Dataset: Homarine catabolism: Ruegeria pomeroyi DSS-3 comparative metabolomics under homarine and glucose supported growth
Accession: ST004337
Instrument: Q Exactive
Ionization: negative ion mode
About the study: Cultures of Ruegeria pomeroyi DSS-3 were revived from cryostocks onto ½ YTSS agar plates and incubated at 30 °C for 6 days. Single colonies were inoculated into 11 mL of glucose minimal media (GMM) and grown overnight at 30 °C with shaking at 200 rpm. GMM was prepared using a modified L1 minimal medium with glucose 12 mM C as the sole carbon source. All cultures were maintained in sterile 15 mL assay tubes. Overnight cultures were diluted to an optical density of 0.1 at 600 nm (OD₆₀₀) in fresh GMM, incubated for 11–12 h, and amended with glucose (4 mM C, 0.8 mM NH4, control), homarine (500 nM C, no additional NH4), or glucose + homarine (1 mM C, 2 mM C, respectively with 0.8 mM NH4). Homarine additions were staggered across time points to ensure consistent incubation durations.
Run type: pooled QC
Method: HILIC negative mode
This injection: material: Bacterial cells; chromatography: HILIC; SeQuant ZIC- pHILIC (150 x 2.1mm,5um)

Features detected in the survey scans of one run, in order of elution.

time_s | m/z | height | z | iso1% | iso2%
479 | 144.0556 | 1.0e5 | - | - | -
479 | 172.0619 | 9.9e4 | - | - | -
479 | 90.0085 | 9.5e4 | - | - | -
479 | 125.0345 | 9.2e4 | - | - | -
479 | 190.0726 | 9.0e4 | - | - | -
479 | 111.0188 | 8.3e4 | - | - | -
479 | 232.9242 | 7.9e4 | - | - | -
479 | 161.0456 | 7.8e4 | - | - | -
479 | 173.0459 | 7.4e4 | - | - | -
479 | 164.0456 | 6.8e4 | - | - | -
479 | 67.0289 | 6.2e4 | - | - | -
479 | 72.9918 | 6.2e4 | - | - | -
479 | 119.0239 | 6.1e4 | - | - | -
480 | 61.0167 | 6.8e4 | - | - | -
480 | 61.1154 | 7.6e4 | - | - | -
481 | 102.0548 | 9.1e4 | - | - | -
482 | 169.8487 | 8.9e4 | - | - | -
482 | 61.0168 | 7.9e4 | - | - | -
482 | 98.9478 | 2.5e5 | - | - | -
483 | 61.0012 | 7.9e4 | - | - | -
483 | 253.8833 | 1.3e5 | - | - | -
483 | 78.9656 | 8.3e4 | - | - | -
484 | 255.8812 | 1.5e5 | - | - | -
484 | 61.0164 | 8.5e4 | - | - | -
484 | 61.0171 | 9.1e4 | - | - | -
488 | 331.8608 | 7.5e4 | - | - | -
488 | 136.0505 | 9.5e4 | - | - | -
488 | 171.0666 | 8.7e4 | - | - | -
488 | 131.0352 | 8.7e4 | - | - | -
488 | 122.0348 | 8.0e4 | - | - | -
488 | 128.0341 | 6.6e4 | - | - | -
489 | 61.1153 | 7.7e4 | - | - | -
489 | 77.9683 | 1.0e5 | - | - | -
489 | 410.8362 | 1.1e5 | - | - | -
490 | 408.8384 | 1.0e5 | - | - | -
490 | 61.0164 | 8.1e4 | - | - | -
491 | 121.0507 | 3.2e5 | - | - | -
491 | 66.0084 | 1.7e5 | - | - | -
491 | 163.0615 | 1.2e5 | - | - | -
491 | 61.0006 | 9.4e4 | - | - | -
491 | 175.0616 | 7.5e4 | - | - | -
491 | 108.0190 | 7.5e4 | - | - | -
491 | 135.0664 | 6.2e4 | - | - | -
491 | 100.9843 | 8.4e4 | - | - | -
492 | 131.0352 | 1.4e5 | - | - | -
492 | 118.0398 | 1.3e5 | - | - | -
492 | 157.0509 | 1.0e5 | - | - | -
492 | 171.0666 | 8.8e4 | - | - | -
492 | 147.0665 | 8.5e4 | - | - | -
494 | 61.0165 | 1.4e5 | - | - | -
494 | 133.0508 | 3.2e5 | - | - | -
494 | 118.0398 | 2.8e5 | - | - | -
494 | 171.0667 | 2.6e5 | - | - | -
494 | 131.0352 | 2.6e5 | - | - | -
494 | 120.0555 | 2.4e5 | - | - | -
494 | 157.0509 | 2.4e5 | - | - | -
494 | 148.0506 | 2.1e5 | - | - | -
494 | 134.0348 | 2.1e5 | - | - | -
494 | 163.0616 | 2.0e5 | - | - | -
494 | 147.0666 | 1.9e5 | - | - | -
494 | 130.0399 | 1.9e5 | - | - | -
494 | 136.0505 | 1.7e5 | - | - | -
494 | 159.0665 | 1.6e5 | - | - | -
494 | 175.0617 | 1.5e5 | - | - | -
494 | 122.0347 | 1.5e5 | - | - | -
494 | 66.0084 | 1.5e5 | - | - | -
494 | 146.0713 | 1.3e5 | - | - | -
494 | 186.0777 | 1.3e5 | - | - | -
494 | 173.0823 | 1.3e5 | - | - | -
494 | 124.0505 | 1.1e5 | - | - | -
494 | 162.0664 | 1.1e5 | - | - | -
494 | 189.0770 | 9.7e4 | - | - | -
494 | 198.0778 | 9.3e4 | - | - | -
494 | 144.0556 | 9.2e4 | - | - | -
494 | 108.0554 | 9.0e4 | - | - | -
494 | 149.0458 | 8.7e4 | - | - | -
494 | 172.0619 | 8.7e4 | - | - | -
494 | 177.0773 | 8.1e4 | - | - | -
494 | 90.0085 | 8.1e4 | - | - | -
494 | 119.0238 | 7.8e4 | - | - | -
494 | 121.0395 | 7.6e4 | - | - | -
494 | 202.0727 | 7.5e4 | - | - | -
494 | 161.0455 | 7.1e4 | - | - | -
494 | 134.0713 | 6.9e4 | - | - | -
494 | 160.0505 | 6.3e4 | - | - | -
495 | 61.0174 | 6.9e4 | - | - | -
495 | 61.0167 | 1.6e5 | - | - | -
495 | 78.9656 | 8.3e4 | - | - | -
495 | 61.1153 | 7.7e4 | - | - | -
496 | 194.9391 | 9.5e4 | - | - | -
497 | 91.0288 | 3.9e5 | - | - | -
497 | 120.0555 | 3.7e5 | - | - | -
497 | 157.0509 | 3.7e5 | - | - | -
497 | 130.0399 | 3.5e5 | - | - | -
497 | 134.0348 | 3.3e5 | - | - | -
497 | 147.0665 | 3.0e5 | - | - | -
497 | 98.9477 | 2.9e5 | - | - | -
497 | 148.0505 | 2.5e5 | - | - | -
497 | 105.0445 | 2.3e5 | - | - | -
497 | 163.0615 | 2.0e5 | - | - | -
497 | 159.0664 | 1.9e5 | - | - | -
497 | 175.0616 | 1.9e5 | - | - | -
497 | 172.0619 | 1.7e5 | - | - | -
497 | 186.0777 | 1.7e5 | - | - | -
497 | 146.0712 | 1.5e5 | - | - | -
497 | 90.0084 | 1.5e5 | - | - | -
497 | 173.0823 | 1.4e5 | - | - | -
497 | 122.0348 | 1.4e5 | - | - | -
497 | 144.0555 | 1.4e5 | - | - | -
497 | 150.0662 | 1.3e5 | - | - | -
497 | 198.0777 | 1.3e5 | - | - | -
497 | 119.0238 | 1.2e5 | - | - | -
497 | 189.0772 | 1.1e5 | - | - | -
497 | 96.9588 | 1.1e5 | - | - | -
497 | 162.0663 | 1.1e5 | - | - | -
497 | 177.0771 | 1.0e5 | - | - | -
497 | 160.0506 | 9.8e4 | - | - | -
497 | 108.0554 | 9.1e4 | - | - | -
497 | 292.8914 | 8.8e4 | - | - | -
497 | 149.0457 | 8.7e4 | - | - | -
497 | 161.0454 | 8.4e4 | - | - | -
497 | 121.0395 | 8.4e4 | - | - | -
497 | 187.0616 | 7.9e4 | - | - | -
497 | 185.0822 | 7.4e4 | - | - | -
497 | 370.8684 | 6.0e4 | - | - | -
497 | 174.9538 | 9.5e4 | - | - | -
497 | 96.9835 | 1.2e5 | - | - | -
497 | 77.9683 | 9.6e4 | - | - | -
498 | 310.9018 | 1.1e5 | 1 | 24 | -
498 | 68.0129 | 1.7e5 | - | - | -
498 | 95.0238 | 1.3e5 | - | - | -
498 | 186.0777 | 1.1e5 | - | - | -
498 | 134.0712 | 8.7e4 | - | - | -
498 | 96.0077 | 7.2e4 | - | - | -
498 | 114.0184 | 7.0e4 | - | - | -
498 | 88.9867 | 6.0e4 | - | - | -
498 | 145.0509 | 3.4e5 | - | - | -
498 | 66.0085 | 2.8e5 | - | - | -
498 | 148.0505 | 2.3e5 | - | - | -
498 | 131.0352 | 2.3e5 | - | - | -
498 | 133.0508 | 2.3e5 | - | - | -
498 | 163.0615 | 2.2e5 | - | - | -
498 | 136.0505 | 1.9e5 | - | - | -
498 | 118.0398 | 1.8e5 | - | - | -
498 | 147.0666 | 1.7e5 | - | - | -
498 | 122.0348 | 1.7e5 | - | - | -
498 | 171.0666 | 1.6e5 | - | - | -
498 | 135.0665 | 1.5e5 | - | - | -
498 | 150.0662 | 1.4e5 | - | - | -
498 | 157.0509 | 1.3e5 | - | - | -
498 | 159.0665 | 1.3e5 | - | - | -
498 | 124.0504 | 1.3e5 | - | - | -
498 | 108.0190 | 1.2e5 | - | - | -
498 | 108.0554 | 1.1e5 | - | - | -
498 | 138.0662 | 9.5e4 | - | - | -
498 | 162.0663 | 9.1e4 | - | - | -
498 | 90.9700 | 7.2e4 | - | - | -
498 | 125.0344 | 7.2e4 | - | - | -
498 | 84.0190 | 7.0e4 | - | - | -
498 | 189.0772 | 6.8e4 | - | - | -
498 | 177.0772 | 6.8e4 | - | - | -
498 | 172.0618 | 6.6e4 | - | - | -
498 | 61.1153 | 6.4e4 | - | - | -
499 | 173.9565 | 1.2e5 | - | - | -
499 | 61.0007 | 8.9e4 | - | - | -
499 | 235.9531 | 6.7e4 | - | - | -
500 | 178.8144 | 8.9e4 | - | - | -
501 | 61.0162 | 6.0e4 | - | - | -
501 | 98.9477 | 2.5e5 | - | - | -
503 | 61.0167 | 9.8e4 | - | - | -
503 | 364.8888 | 7.9e4 | 1 | 30 | -
503 | 132.8666 | 1.4e5 | - | - | -
503 | 123.9009 | 7.9e4 | - | - | -
505 | 107.0238 | 7.1e4 | - | - | -
505 | 96.9684 | 2.5e5 | - | - | -
505 | 122.0347 | 6.1e4 | - | - | -
505 | 98.9655 | 1.0e5 | - | - | -
507 | 132.8667 | 2.0e5 | - | - | -
508 | 98.9655 | 1.7e5 | - | - | -
510 | 132.8667 | 2.3e5 | - | - | -
513 | 94.9238 | 2.1e5 | - | - | -
515 | 100.9448 | 8.1e4 | - | - | -
516 | 94.9238 | 2.6e5 | - | - | -
517 | 92.0241 | 1.3e5 | - | - | -
517 | 65.0132 | 1.0e5 | - | - | -
517 | 134.0348 | 1.0e5 | - | - | -
517 | 151.0251 | 9.8e4 | - | - | -
517 | 133.0507 | 9.2e4 | - | - | -
517 | 159.0666 | 8.8e4 | - | - | -
517 | 94.9238 | 2.7e5 | - | - | -
518 | 107.0353 | 2.8e5 | - | - | -
518 | 171.0666 | 8.7e4 | - | - | -
518 | 131.0352 | 1.1e5 | - | - | -
518 | 130.0399 | 9.9e4 | - | - | -
518 | 118.0398 | 8.0e4 | - | - | -
518 | 157.0509 | 7.3e4 | - | - | -
518 | 94.9237 | 3.1e5 | - | - | -
519 | 61.0166 | 1.0e5 | - | - | -
519 | 199.8043 | 8.8e4 | - | - | -
519 | 61.0171 | 6.9e4 | - | - | -
